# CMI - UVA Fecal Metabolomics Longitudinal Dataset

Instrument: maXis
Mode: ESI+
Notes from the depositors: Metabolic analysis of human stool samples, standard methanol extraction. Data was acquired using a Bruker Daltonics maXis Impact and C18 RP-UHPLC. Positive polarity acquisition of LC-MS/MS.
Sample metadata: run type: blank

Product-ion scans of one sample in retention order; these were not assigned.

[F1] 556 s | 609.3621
• 609.3597 — 999
• 182.1290 — 53
• 97.1034 — 50
• 235.0993 — 47
• 523.3033 — 45
• 310.3100 — 44
• 496.3387 — 44
• 111.0803 — 43
• 113.0989 — 42
• 124.0876 — 40
• 76.9328 — 38
• 224.0058 — 37
• 311.3051 — 37
• 269.0352 — 35
• 328.9749 — 35
• 237.1082 — 34
• 319.2592 — 34
• 338.8920 — 34
• 347.1909 — 34
• 365.1415 — 34
• 125.0956 — 33
• 135.1124 — 33
• 145.1030 — 33
• 191.0056 — 32
• 220.0038 — 32
• 223.0604 — 32
• 271.1142 — 32
• 271.1507 — 32

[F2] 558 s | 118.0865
• 118.0839 — 999
• 76.9329 — 627
• 94.9437 — 112
• 104.9412 — 112

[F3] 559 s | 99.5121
• 97.0091 — 999
• 88.0040 — 521
• 98.0076 — 123
• 89.0009 — 55
• 97.1336 — 34

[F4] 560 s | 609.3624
• 609.3601 — 999
• 123.0806 — 98
• 308.2981 — 84
• 109.1012 — 81
• 297.2736 — 80
• 563.5590 — 68
• 205.1166 — 52
• 228.0988 — 52
• 563.3455 — 51
• 139.0344 — 48
• 299.0602 — 48
• 247.2476 — 47
• 155.0316 — 46
• 222.0061 — 46
• 295.1189 — 46
• 307.2607 — 46
• 295.1469 — 45
• 601.6465 — 45
• 189.9759 — 42
• 211.8660 — 42
• 227.0866 — 41
• 265.1403 — 41
• 570.1906 — 41
• 352.3517 — 40
• 498.8125 — 40
• 77.0229 — 39
• 95.0446 — 39
• 181.0259 — 39

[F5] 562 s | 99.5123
• 97.0089 — 999
• 78.9982 — 173
• 88.0058 — 160
• 88.9942 — 58
• 98.0065 — 32

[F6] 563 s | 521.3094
• 521.3086 — 999
• 519.4397 — 222
• 299.0634 — 173
• 191.0045 — 99
• 223.0648 — 88
• 190.9052 — 84
• 225.0452 — 74
• 226.0424 — 65
• 391.1167 — 57
• 300.0666 — 53
• 213.1832 — 51
• 97.0625 — 50
• 90.0526 — 49
• 315.1445 — 49
• 197.0734 — 48
• 167.9727 — 46
• 336.0476 — 46
• 358.1856 — 46
• 121.0639 — 44
• 165.0905 — 43
• 176.9803 — 43
• 111.0404 — 42
• 167.0515 — 42
• 276.8563 — 42
• 111.1157 — 41
• 154.8309 — 41
• 240.1261 — 39
• 272.1577 — 39

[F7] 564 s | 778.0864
• 693.9949 — 999
• 736.0381 — 151
• 225.9320 — 148
• 694.9886 — 139
• 429.9454 — 73
• 469.9602 — 69
• 225.0433 — 66
• 245.9364 — 66
• 561.9681 — 55
• 541.9664 — 53
• 230.9292 — 50
• 243.9411 — 49
• 725.8262 — 48
• 207.0422 — 47
• 163.9420 — 40
• 674.9810 — 39
• 180.9451 — 38
• 211.0312 — 37
• 244.9368 — 37
• 123.0935 — 35
• 139.0395 — 33
• 172.0032 — 33
• 147.0664 — 32
• 213.9770 — 32
• 228.0236 — 32
• 255.9865 — 32
• 297.9693 — 32
• 342.9942 — 32

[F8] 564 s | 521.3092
• 521.3111 — 999
• 225.0422 — 156
• 167.0545 — 123
• 519.4211 — 89
• 267.0064 — 83
• 281.0606 — 78
• 265.2504 — 73
• 241.1020 — 69
• 299.0637 — 65
• 123.0806 — 60
• 301.0755 — 51
• 298.9032 — 49
• 193.1271 — 47
• 297.0930 — 47
• 271.2541 — 46
• 412.9422 — 46
• 135.1151 — 44
• 190.9002 — 44
• 85.0998 — 42
• 125.0253 — 42
• 155.0256 — 41
• 110.0796 — 40
• 239.0956 — 39
• 435.9905 — 39
• 223.0671 — 38
• 105.9762 — 37
• 149.0459 — 37
• 313.9393 — 36

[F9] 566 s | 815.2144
• 355.0706 — 999
• 299.0621 — 745
• 239.0951 — 461
• 356.0722 — 333
• 225.0454 — 292
• 167.0563 — 207
• 357.0718 — 199
• 301.0638 — 195
• 221.0839 — 168
• 149.0467 — 159
• 813.6414 — 132
• 267.0006 — 130
• 415.0397 — 128
• 300.0663 — 127
• 281.0495 — 125
• 429.0924 — 117
• 147.0641 — 114
• 285.0128 — 97
• 240.0998 — 89
• 416.0399 — 79
• 359.0322 — 77
• 813.7000 — 70
• 326.9649 — 65
• 361.0270 — 62
• 489.0547 — 62
• 503.1076 — 62
• 358.0670 — 57
• 282.0498 — 55

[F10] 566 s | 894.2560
• 355.0728 — 999
• 285.0105 — 580
• 371.0999 — 575
• 299.0633 — 565
• 239.0957 — 542
• 356.0687 — 524
• 429.0956 — 380
• 225.0423 — 346
• 446.1253 — 317
• 149.0451 — 307
• 359.0291 — 298
• 167.0558 — 277
• 445.1236 — 263
• 373.1000 — 246
• 267.0013 — 215
• 431.0853 — 192
• 357.0667 — 190
• 91.0584 — 183
• 430.0902 — 158
• 360.0249 — 146
• 268.9718 — 138
• 117.0897 — 133
• 344.9793 — 133
• 224.0666 — 129
• 283.0283 — 125
• 343.0204 — 125
• 147.0685 — 119
• 372.1133 — 119

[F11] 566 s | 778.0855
• 693.9899 — 999
• 694.9913 — 334
• 736.0396 — 241
• 449.9584 — 176
• 541.9709 — 164
• 245.9373 — 162
• 725.8293 — 135
• 561.9750 — 128
• 317.9388 — 106
• 243.9444 — 101
• 127.0754 — 98
• 295.9348 — 89
• 429.9527 — 88
• 725.4978 — 86
• 234.9696 — 84
• 225.9345 — 78
• 725.3299 — 76
• 225.0398 — 63
• 237.0984 — 57
• 521.9587 — 57
• 236.9563 — 55
• 85.9948 — 53
• 227.9214 — 53
• 285.0143 — 53
• 386.8202 — 53
• 233.9787 — 52
• 388.9871 — 52
• 434.9457 — 52

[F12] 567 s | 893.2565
• 355.0704 — 999
• 266.9983 — 509
• 285.0124 — 503
• 299.0669 — 500
• 371.1017 — 400
• 167.0563 — 348
• 356.0753 — 310
• 359.0363 — 304
• 239.0958 — 289
• 445.1152 — 281
• 149.0453 — 278
• 429.0887 — 256
• 223.0622 — 248
• 207.0334 — 240
• 225.0442 — 217
• 281.0540 — 207
• 300.0617 — 206
• 324.9870 — 198
• 287.0051 — 194
• 372.1042 — 185
• 361.0303 — 181
• 503.1145 — 175
• 357.0632 — 165
• 286.0140 — 150
• 297.0786 — 137
• 269.0060 — 135
• 430.0880 — 132
• 504.0975 — 124

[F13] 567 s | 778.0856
• 693.9922 — 999
• 264.2725 — 191
• 736.0479 — 174
• 246.9258 — 163
• 694.9893 — 122
• 317.9372 — 115
• 164.9614 — 103
• 243.9427 — 103
• 449.9559 — 102
• 162.9660 — 93
• 265.2740 — 90
• 429.9571 — 89
• 283.0371 — 88
• 225.9301 — 81
• 282.9720 — 81
• 759.7548 — 80
• 307.9747 — 79
• 165.0921 — 78
• 693.9278 — 78
• 561.9732 — 75
• 244.9320 — 71
• 581.9677 — 67
• 161.0319 — 66
• 541.9552 — 65
• 168.2021 — 64
• 725.7985 — 62
• 692.9953 — 61
• 288.9311 — 59

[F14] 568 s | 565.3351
• 565.3363 — 999
• 282.2764 — 211
• 310.3079 — 133
• 281.2936 — 90
• 562.5959 — 80
• 327.3371 — 78
• 311.3138 — 75
• 283.2843 — 59
• 563.5941 — 59
• 195.0621 — 54
• 239.9629 — 44
• 111.0410 — 41
• 283.1126 — 41
• 409.4282 — 40
• 242.0171 — 38
• 328.3416 — 38
• 310.1631 — 37
• 239.0923 — 36
• 202.0450 — 35
• 206.9911 — 35
• 401.1881 — 35
• 502.7233 — 35
• 153.0727 — 34
• 98.0721 — 33
• 173.1180 — 33
• 214.8919 — 33
• 299.3035 — 33
• 452.2517 — 33

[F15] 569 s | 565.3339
• 565.3350 — 999
• 310.3124 — 225
• 282.2787 — 137
• 299.3066 — 109
• 311.3121 — 86
• 327.3405 — 73
• 563.5387 — 66
• 309.3264 — 59
• 283.2787 — 55
• 507.4736 — 55
• 520.6571 — 52
• 562.5972 — 51
• 98.0682 — 44
• 191.1064 — 44
• 276.1059 — 43
• 309.1695 — 43
• 237.8848 — 41
• 266.9932 — 41
• 170.0592 — 40
• 562.6382 — 40
• 563.3098 — 40
• 563.4796 — 40
• 98.9785 — 39
• 139.0334 — 39
• 145.1147 — 39
• 151.1465 — 39
• 203.0831 — 39
• 227.0869 — 38

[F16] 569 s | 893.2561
• 355.0718 — 999
• 149.0439 — 890
• 299.0631 — 739
• 430.0984 — 625
• 285.0134 — 608
• 372.0985 — 478
• 223.0632 — 447
• 429.0814 — 443
• 239.0964 — 404
• 281.0518 — 391
• 356.0640 — 356
• 357.0732 — 339
• 371.1081 — 313
• 301.0551 — 308
• 191.0039 — 274
• 251.1227 — 274
• 446.1283 — 274
• 283.0264 — 265
• 445.1169 — 252
• 355.3058 — 235
• 431.0862 — 235
• 265.2594 — 221
• 175.1318 — 213
• 221.0826 — 213
• 225.0450 — 213
• 118.0906 — 209
• 326.9685 — 209
• 286.0115 — 204

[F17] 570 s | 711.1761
• 117.0902 — 999
• 175.1335 — 636
• 108.0855 — 493
• 99.0800 — 381
• 81.0313 — 377
• 195.1472 — 376
• 87.0436 — 345
• 137.1093 — 313
• 115.0754 — 285
• 166.1288 — 242
• 233.1749 — 220
• 157.1215 — 199
• 215.1488 — 190
• 505.3270 — 176
• 101.0979 — 162
• 447.2959 — 137
• 186.1226 — 134
• 173.1156 — 133
• 206.1425 — 114
• 365.1406 — 113
• 224.1756 — 96
• 185.1247 — 94
• 680.4780 — 85
• 244.1682 — 80
• 563.3719 — 77
• 679.4626 — 75
• 118.0950 — 74
• 273.6949 — 72

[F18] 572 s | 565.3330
• 565.3358 — 999
• 282.2823 — 223
• 310.3117 — 204
• 299.3034 — 129
• 562.5814 — 70
• 202.0409 — 61
• 563.6113 — 56
• 267.1234 — 46
• 453.2110 — 46
• 246.0722 — 45
• 225.0569 — 42
• 155.0316 — 41
• 84.0534 — 40
• 166.9898 — 40
• 170.9975 — 40
• 243.8734 — 37
• 151.0788 — 35
• 211.1390 — 34
• 305.9350 — 33
• 475.8380 — 33
• 129.0406 — 31
• 266.2867 — 31
• 279.2793 — 31
• 408.2128 — 31
• 283.2764 — 30
• 165.0468 — 29
• 242.9209 — 29
• 144.0077 — 28

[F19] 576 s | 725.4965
• 725.4954 — 999
• 175.1351 — 237
• 117.0902 — 138
• 383.1400 — 127
• 247.8280 — 122
• 663.4458 — 116
• 409.2656 — 113
• 327.0794 — 105
• 632.4287 — 105
• 99.0785 — 102
• 545.8718 — 97
• 607.4004 — 95
• 582.8911 — 89
• 286.8354 — 86
• 447.2962 — 86
• 409.4828 — 81
• 193.7733 — 78
• 342.7261 — 75
• 220.0801 — 73
• 79.0649 — 72
• 320.1744 — 72
• 345.1066 — 72
• 267.8461 — 70
• 580.2572 — 70
• 115.0753 — 68
• 525.3766 — 67
• 81.0305 — 65
• 261.0438 — 65

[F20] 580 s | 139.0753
• 139.0773 — 999
• 116.9719 — 154
• 112.9053 — 66
• 96.8975 — 56
• 120.9643 — 56
• 79.0226 — 43
• 77.9399 — 34

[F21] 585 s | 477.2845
• 477.2840 — 999
• 363.1691 — 123
• 475.4085 — 75
• 136.0727 — 69
• 170.0220 — 69
• 199.0588 — 68
• 147.0825 — 64
• 123.0764 — 62
• 155.0361 — 61
• 137.1322 — 57
• 156.9688 — 57
• 164.0401 — 57
• 413.0024 — 55
• 143.0958 — 54
• 445.1593 — 54
• 204.1114 — 51
• 245.0473 — 51
• 407.3324 — 51
• 447.9743 — 51
• 139.0780 — 50
• 80.9486 — 48
• 203.0702 — 48
• 259.0180 — 48
• 430.3510 — 48
• 475.2539 — 48
• 172.0128 — 46
• 310.0324 — 46
• 334.2832 — 46

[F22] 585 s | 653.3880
• 653.3889 — 999
• 337.1063 — 120
• 338.1061 — 46
• 309.0988 — 43
• 119.0844 — 42
• 339.1120 — 28
• 351.2297 — 27
• 283.2736 — 27
• 651.3804 — 27
• 650.4510 — 23
• 96.0601 — 22
• 227.0323 — 22
• 199.0184 — 21
• 177.0851 — 21
• 195.0611 — 21
• 299.0656 — 21
• 633.5335 — 21
• 155.0331 — 20
• 493.1348 — 20
• 633.4028 — 20
• 113.0582 — 19
• 181.1214 — 19
• 214.1130 — 19
• 231.0568 — 19
• 95.0909 — 19
• 137.0972 — 19
• 254.0871 — 19
• 260.8671 — 19

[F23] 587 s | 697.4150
• 697.4146 — 999
• 132.1032 — 121
• 87.0423 — 84
• 300.0684 — 61
• 355.0774 — 61
• 128.9864 — 56
• 157.0980 — 46
• 537.2881 — 46
• 109.1023 — 45
• 411.2595 — 44
• 183.0637 — 42
• 187.1058 — 42
• 293.1764 — 41
• 107.0660 — 40
• 117.0940 — 40
• 174.0823 — 40
• 228.1310 — 40
• 359.0377 — 40
• 372.2296 — 40
• 179.1455 — 39
• 131.0824 — 38
• 165.0498 — 38
• 169.9003 — 38
• 107.0875 — 37
• 309.2784 — 37
• 351.1795 — 37
• 365.1360 — 37
• 397.3462 — 37

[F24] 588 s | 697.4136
• 697.4127 — 999
• 137.1047 — 113
• 132.1012 — 101
• 651.4138 — 93
• 101.0565 — 62
• 231.7816 — 60
• 285.2215 — 60
• 355.1653 — 60
• 359.1689 — 60
• 111.0664 — 59
• 387.1720 — 59
• 86.0959 — 57
• 695.0383 — 55
• 211.0579 — 54
• 308.1209 — 53
• 199.0052 — 52
• 99.0838 — 50
• 204.1878 — 50
• 325.2059 — 50
• 197.1123 — 49
• 226.0441 — 49
• 184.1094 — 48
• 271.1111 — 48
• 271.1609 — 48
• 693.5192 — 48
• 209.0826 — 47
• 227.1284 — 47
• 109.0992 — 45

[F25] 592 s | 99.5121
• 97.0085 — 999
• 88.0039 — 332
• 93.0016 — 228

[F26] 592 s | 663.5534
• 663.5560 — 999
• 661.4541 — 108
• 439.1996 — 98
• 161.0044 — 92
• 402.8103 — 82
• 268.9771 — 81
• 323.0147 — 79
• 431.3047 — 77
• 607.3984 — 70
• 383.1377 — 68
• 495.2739 — 61
• 311.2890 — 60
• 551.3234 — 58
• 297.0831 — 57
• 251.0882 — 55
• 266.9990 — 55
• 385.2725 — 54
• 153.1242 — 52
• 91.0585 — 50
• 140.0441 — 50
• 145.0165 — 50
• 150.0443 — 50
• 230.8909 — 50
• 130.9804 — 48
• 309.1692 — 48
• 516.9724 — 48
• 261.1451 — 45
• 281.0901 — 45

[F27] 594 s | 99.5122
• 97.0103 — 999
• 98.0064 — 268
• 88.0064 — 183
• 79.9204 — 94

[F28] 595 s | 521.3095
• 521.3101 — 999
• 299.0608 — 140
• 223.0660 — 98
• 415.0430 — 98
• 281.0522 — 73
• 225.0466 — 70
• 265.0201 — 69
• 183.0601 — 66
• 226.0407 — 58
• 209.0077 — 53
• 488.3771 — 49
• 225.1184 — 48
• 282.0611 — 48
• 187.0574 — 47
• 227.9583 — 45
• 180.9831 — 44
• 218.0811 — 42
• 319.0662 — 42
• 93.0703 — 41
• 334.7655 — 41
• 82.0003 — 39
• 287.0992 — 39
• 149.0660 — 38
• 300.0676 — 38
• 426.8060 — 38
• 186.0169 — 35
• 266.9991 — 35
• 152.8340 — 33

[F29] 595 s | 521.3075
• 521.3086 — 999
• 299.0598 — 147
• 225.0376 — 83
• 224.0740 — 64
• 223.0617 — 63
• 300.0628 — 60
• 241.8339 — 56
• 133.1030 — 53
• 283.0238 — 51
• 272.1646 — 50
• 167.0633 — 49
• 208.0741 — 49
• 237.1442 — 49
• 199.0568 — 48
• 207.0312 — 44
• 299.8662 — 44
• 305.1484 — 43
• 519.3658 — 41
• 85.0997 — 40
• 155.0268 — 39
• 196.0600 — 39
• 215.0920 — 39
• 285.0164 — 39
• 176.9825 — 37
• 210.0204 — 37
• 175.1129 — 35
• 227.0250 — 35
• 367.1689 — 35

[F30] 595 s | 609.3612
• 609.3618 — 999
• 298.2914 — 47
• 92.0610 — 41
• 192.8991 — 36
• 153.0668 — 35
• 243.0708 — 34
• 560.3918 — 32
• 562.5623 — 32
• 193.0820 — 31
• 271.1465 — 31
• 93.0656 — 30
• 225.0441 — 30
• 253.9750 — 30
• 356.2823 — 30
• 567.8234 — 30
• 123.0406 — 30
• 133.0865 — 30
• 210.9966 — 29
• 118.0762 — 28
• 247.2432 — 28
• 501.2124 — 28
• 607.3268 — 28
• 577.2581 — 27
• 122.0666 — 26
• 165.1624 — 26
• 265.1087 — 26
• 334.0679 — 26
• 184.0921 — 26
